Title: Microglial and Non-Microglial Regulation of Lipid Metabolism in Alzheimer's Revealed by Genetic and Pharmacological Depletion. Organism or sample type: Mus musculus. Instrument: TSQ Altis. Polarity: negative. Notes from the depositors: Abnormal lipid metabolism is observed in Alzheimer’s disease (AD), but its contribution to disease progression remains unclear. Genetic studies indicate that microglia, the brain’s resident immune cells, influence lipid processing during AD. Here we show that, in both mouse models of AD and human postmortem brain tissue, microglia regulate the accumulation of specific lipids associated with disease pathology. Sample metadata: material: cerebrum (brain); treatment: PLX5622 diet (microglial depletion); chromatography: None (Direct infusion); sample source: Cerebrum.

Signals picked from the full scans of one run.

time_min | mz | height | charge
0.67 | 620.0 | 3.0e4 | -
0.67 | 937.2 | 2.7e4 | -
0.68 | 954.6 | 4.3e4 | -
0.68 | 950.7 | 3.4e4 | -
0.68 | 928.7 | 3.2e4 | -
0.68 | 852.8 | 3.1e4 | -
0.68 | 669.6 | 2.8e4 | -
0.68 | 949.0 | 2.6e4 | -
0.70 | 814.0 | 5.2e4 | -
0.70 | 997.1 | 3.2e4 | 1
0.70 | 960.0 | 3.1e4 | -
0.70 | 952.7 | 2.8e4 | -
0.70 | 648.8 | 2.8e4 | -
0.70 | 926.0 | 1.9e4 | -
0.71 | 939.6 | 4.4e4 | 1
0.71 | 696.4 | 2.5e4 | -
0.71 | 971.0 | 2.3e4 | -
0.72 | 989.8 | 4.0e4 | -
0.72 | 602.4 | 3.9e4 | -
0.72 | 981.4 | 3.6e4 | 1
0.72 | 991.1 | 3.0e4 | -
0.72 | 920.9 | 2.3e4 | -
0.72 | 935.2 | 2.2e4 | -
0.72 | 955.2 | 1.7e4 | -
0.74 | 968.5 | 3.6e4 | -
0.74 | 988.7 | 2.9e4 | -
0.74 | 878.2 | 2.2e4 | -
0.74 | 664.1 | 1.6e4 | -
0.74 | 640.9 | 1.4e4 | -
0.75 | 856.7 | 4.5e4 | -
0.75 | 801.5 | 3.6e4 | -
0.75 | 955.7 | 3.4e4 | -
0.75 | 993.9 | 3.4e4 | 1
0.75 | 983.9 | 2.7e4 | -
0.75 | 630.0 | 1.5e4 | -
0.76 | 822.3 | 7.8e4 | 1
0.76 | 930.8 | 3.1e4 | -
0.76 | 998.4 | 3.0e4 | -
0.76 | 917.9 | 2.9e4 | -
0.76 | 936.6 | 2.8e4 | -
0.76 | 956.2 | 2.7e4 | -
0.76 | 634.7 | 2.4e4 | -
0.78 | 920.2 | 2.5e4 | -
0.78 | 654.0 | 2.1e4 | -
0.79 | 785.2 | 4.5e4 | -
0.79 | 975.5 | 3.9e4 | -
0.79 | 653.4 | 3.3e4 | -
0.79 | 936.3 | 3.2e4 | -
0.79 | 629.3 | 3.0e4 | -
0.79 | 932.9 | 2.0e4 | -
0.80 | 910.5 | 4.9e4 | -
0.80 | 859.7 | 4.6e4 | -
0.80 | 637.6 | 3.4e4 | -
0.80 | 979.9 | 3.2e4 | -
0.80 | 660.6 | 2.7e4 | -
0.80 | 938.3 | 2.4e4 | -
0.80 | 946.7 | 2.3e4 | -
0.80 | 985.1 | 2.1e4 | -
0.82 | 880.2 | 4.2e4 | -
0.82 | 681.1 | 2.8e4 | -
0.82 | 948.7 | 2.6e4 | -
0.82 | 987.1 | 2.3e4 | -
0.83 | 830.2 | 3.9e4 | -
0.83 | 913.5 | 3.8e4 | -
0.83 | 951.5 | 3.5e4 | -
0.83 | 999.4 | 3.0e4 | -
0.83 | 964.2 | 2.6e4 | -
0.83 | 917.2 | 2.6e4 | -
0.84 | 921.5 | 4.4e4 | -
0.84 | 978.3 | 3.2e4 | -
0.84 | 634.9 | 2.0e4 | -
0.86 | 969.8 | 3.7e4 | -
0.86 | 621.4 | 3.3e4 | -
0.86 | 913.0 | 3.0e4 | -
0.86 | 988.6 | 2.8e4 | -
0.86 | 996.3 | 2.8e4 | -
0.87 | 606.1 | 3.6e4 | -
0.87 | 682.0 | 2.1e4 | -
0.88 | 786.9 | 4.2e4 | -
0.88 | 970.6 | 3.8e4 | -
0.88 | 901.8 | 2.6e4 | -
0.90 | 876.8 | 4.8e4 | -
0.90 | 603.1 | 2.9e4 | -
0.90 | 981.0 | 2.9e4 | -
0.90 | 962.8 | 2.3e4 | -
0.92 | 682.9 | 3.1e4 | -
0.92 | 951.3 | 2.8e4 | -
0.92 | 935.5 | 2.7e4 | -
0.94 | 877.7 | 3.5e4 | -
0.94 | 856.0 | 2.4e4 | -
0.95 | 967.2 | 3.6e4 | -
0.96 | 660.7 | 2.5e4 | -
0.98 | 639.4 | 4.6e4 | -
